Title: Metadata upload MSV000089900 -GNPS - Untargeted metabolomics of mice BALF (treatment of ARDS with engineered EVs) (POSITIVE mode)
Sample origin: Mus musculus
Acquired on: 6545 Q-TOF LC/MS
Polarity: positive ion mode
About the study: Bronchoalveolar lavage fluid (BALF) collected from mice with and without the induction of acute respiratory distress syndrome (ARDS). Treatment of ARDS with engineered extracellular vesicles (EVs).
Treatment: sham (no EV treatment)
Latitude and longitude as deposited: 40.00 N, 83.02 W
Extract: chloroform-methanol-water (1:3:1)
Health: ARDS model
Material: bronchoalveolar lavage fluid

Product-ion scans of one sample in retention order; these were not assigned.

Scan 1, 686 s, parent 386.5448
73.027 (27)
89.059 (100)
91.072 (11)
102.042 (29)
111.057 (19)
131.059 (97)
133.084 (35)
152.057 (90)
161.060 (12)
174.075 (36)
205.088 (12)
218.099 (14)
240.114 (30)
262.123 (18)
284.133 (20)
332.835 (17)
358.173 (23)
372.190 (13)

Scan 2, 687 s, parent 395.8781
67.012 (24)
80.054 (5)
89.059 (90)
107.010 (22)
111.041 (100)
127.031 (27)
131.025 (9)
175.054 (51)
195.057 (12)
219.078 (8)
236.062 (16)
323.234 (11)
327.934 (10)
330.094 (30)
365.691 (9)
377.212 (7)
395.876 (30)

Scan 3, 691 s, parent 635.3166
233.068 (6)
277.093 (4)
502.253 (3)
568.292 (3)
590.300 (11)
590.805 (3)
612.316 (100)
612.817 (62)
613.320 (11)

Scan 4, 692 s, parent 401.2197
67.016 (16)
73.063 (16)
87.046 (17)
89.059 (100)
102.066 (10)
107.889 (15)
108.032 (15)
130.043 (16)
131.062 (95)
133.087 (43)
152.058 (36)
174.072 (36)
175.086 (12)
196.082 (44)
240.111 (25)
270.124 (16)
277.095 (15)
365.145 (11)

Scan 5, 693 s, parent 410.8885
67.015 (23)
82.947 (19)
89.059 (32)
104.982 (9)
111.041 (100)
117.088 (9)
133.085 (43)
134.087 (13)
175.054 (26)
177.092 (13)
177.107 (9)
189.036 (10)
195.061 (17)
219.081 (9)
254.130 (11)
350.705 (13)
375.190 (10)
410.887 (65)

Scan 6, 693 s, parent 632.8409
80.047 (4)
81.067 (2)
469.248 (1)
482.844 (3)
529.315 (2)
583.858 (2)
584.531 (3)
592.232 (3)
601.320 (23)
601.829 (11)
602.318 (2)
623.334 (2)
624.262 (3)
628.836 (3)
629.022 (3)
629.602 (3)
631.306 (4)
632.840 (100)

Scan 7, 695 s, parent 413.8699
67.016 (31)
89.058 (100)
131.087 (12)
138.032 (38)
160.046 (50)
177.111 (46)
182.056 (74)
183.057 (12)
203.017 (14)
204.074 (27)
247.099 (23)
262.123 (24)
263.112 (18)
277.088 (15)
303.101 (19)
317.830 (20)
384.849 (27)
398.679 (12)

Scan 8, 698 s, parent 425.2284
67.016 (8)
89.059 (15)
107.004 (5)
111.042 (7)
111.057 (3)
132.051 (8)
133.054 (6)
144.076 (8)
155.065 (7)
175.051 (9)
177.111 (3)
195.055 (6)
219.071 (5)
221.104 (6)
375.194 (5)
395.862 (4)
409.873 (8)
425.227 (100)

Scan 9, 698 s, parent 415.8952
64.009 (6)
80.055 (15)
87.041 (9)
89.060 (100)
111.060 (8)
117.091 (8)
130.046 (14)
131.059 (69)
133.086 (26)
144.069 (6)
152.061 (14)
174.073 (10)
177.111 (18)
188.101 (6)
196.086 (10)
218.097 (7)
240.114 (6)
358.174 (6)

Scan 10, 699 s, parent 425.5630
67.015 (34)
73.025 (51)
73.066 (32)
89.060 (91)
101.019 (22)
111.042 (89)
115.072 (30)
123.050 (62)
133.087 (83)
141.115 (34)
144.067 (40)
175.051 (100)
175.097 (22)
198.099 (32)
307.135 (27)
308.133 (40)
384.858 (52)
387.738 (53)

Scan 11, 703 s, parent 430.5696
89.060 (74)
133.085 (68)
166.091 (94)
175.083 (56)
177.112 (53)
188.103 (54)
199.125 (37)
210.117 (89)
219.108 (100)
277.810 (64)
278.125 (85)
298.170 (60)
365.867 (49)
424.208 (36)

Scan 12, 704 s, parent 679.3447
635.874 (2)
656.342 (18)
656.840 (11)
656.931 (1)
657.165 (1)
657.327 (1)
657.355 (1)
665.066 (2)
677.343 (2)
677.435 (1)
677.561 (1)
679.346 (100)
